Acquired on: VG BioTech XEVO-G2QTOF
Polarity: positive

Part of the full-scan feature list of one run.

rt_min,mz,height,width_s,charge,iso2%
11.05,88.075,1.3e2,19,-,-
11.05,345.249,1.2e2,5,-,-
11.06,315.247,1.6e2,7,-,-
11.06,225.150,1.4e2,7,-,-
11.06,341.213,1.4e2,11,-,-
11.06,198.147,1.2e2,9,-,-
11.07,142.095,2.9e2,13,-,-
11.07,611.313,2.9e2,6,-,-
11.07,187.124,2.2e2,15,-,-
11.07,181.118,1.8e2,8,-,-
11.07,284.913,1.5e2,7,-,-
11.07,351.202,1.3e2,7,-,-
11.11,590.390,1.2e2,6,-,-
11.12,293.217,1.8e2,8,-,-
11.12,140.107,1.5e2,10,-,-
11.12,199.179,1.2e2,5,-,-
11.13,283.174,1.6e2,4,-,-
11.13,367.182,1.5e2,7,-,-
11.13,587.326,1.4e2,9,-,-
11.14,189.958,1.6e2,6,-,-
11.14,397.170,1.2e2,7,-,-
11.15,391.285,2.4e2,7,-,-
11.15,268.076,1.8e2,10,-,-
11.15,200.124,1.5e2,7,-,-
11.16,102.075,3.0e2,4,-,-
11.16,337.217,1.1e2,3,-,-
11.17,184.132,3.2e2,10,-,-
11.17,309.235,1.5e2,4,-,-
11.17,397.154,1.3e2,7,-,-
11.17,86.076,1.0e2,2,-,-
11.18,592.275,3.2e2,5,-,-
11.18,112.086,2.0e2,10,-,-
11.18,315.252,1.3e2,5,-,-
11.18,345.243,1.3e2,8,-,-
11.18,158.157,1.0e2,11,-,-
11.19,525.220,2.1e2,8,-,-
11.19,105.952,1.9e2,3,-,-
11.19,591.264,1.4e2,5,-,-
11.19,363.155,1.4e2,12,-,-
11.19,129.111,1.3e2,11,-,-
11.19,59.060,1.3e2,7,-,-
11.20,354.408,2.6e2,9,-,-
11.20,226.180,1.2e2,9,-,-
11.21,240.163,3.3e2,5,-,-
11.21,225.172,3.0e2,10,-,-
11.21,501.104,1.8e2,4,-,-
11.21,381.171,1.3e2,7,-,-
11.21,182.989,1.1e2,6,-,-
11.24,254.149,2.8e2,4,-,-
11.24,207.157,2.6e2,8,-,-
11.24,171.155,1.6e2,6,-,-
11.24,415.278,1.5e2,5,-,-
11.25,202.180,3.7e2,4,-,-
11.25,146.974,1.1e2,8,-,-
11.26,170.091,2.0e2,7,-,-
11.26,353.207,1.4e2,10,-,-
11.26,399.193,1.1e2,10,-,-
11.27,349.182,1.8e2,4,-,-
11.27,102.092,1.3e2,12,-,-
11.28,245.116,3.3e2,4,-,-
11.28,184.985,2.6e2,15,-,-
11.28,103.956,1.6e2,3,-,-
11.28,235.132,1.4e2,8,-,-
11.29,184.136,2.8e2,11,-,-
11.29,187.128,2.6e2,8,-,-
11.29,136.021,2.6e2,5,-,-
11.30,526.221,1.8e2,8,-,-
11.30,149.027,1.3e2,5,-,-
11.30,184.981,1.1e2,5,-,-
11.32,293.207,1.5e2,4,-,-
11.32,135.083,1.4e2,7,-,-
11.32,351.199,1.3e2,3,-,-
11.32,299.197,1.1e2,6,-,-
11.34,526.233,2.8e2,8,-,-
11.34,271.274,2.4e2,4,-,-
11.34,140.107,1.2e2,11,-,-
11.34,340.349,1.1e2,10,-,-
11.35,142.098,2.9e2,7,-,-
11.35,279.102,1.4e2,9,-,-
11.35,158.120,1.1e2,7,-,-
11.35,509.236,1.1e2,5,-,-
11.38,335.198,3.7e2,11,-,-
11.38,129.067,1.4e2,8,-,-
11.38,353.216,1.2e2,10,-,-
11.38,136.024,1.1e2,5,-,-
11.38,566.142,1.1e2,5,-,-
11.39,149.019,2.4e2,5,-,-
11.39,369.197,1.4e2,13,-,-
11.39,479.324,1.3e2,5,-,-
11.39,143.121,1.1e2,5,-,-
11.40,207.160,3.0e2,7,-,-
11.40,275.125,1.7e2,7,-,-
11.40,233.078,1.4e2,8,-,-
11.40,415.189,1.2e2,6,-,-
11.41,365.168,2.8e2,9,-,-
11.41,236.960,2.5e2,7,-,-
11.41,565.148,2.4e2,11,-,-
11.41,234.961,2.1e2,9,-,-
11.41,646.256,1.8e2,2,-,-
11.41,363.152,1.4e2,4,-,-
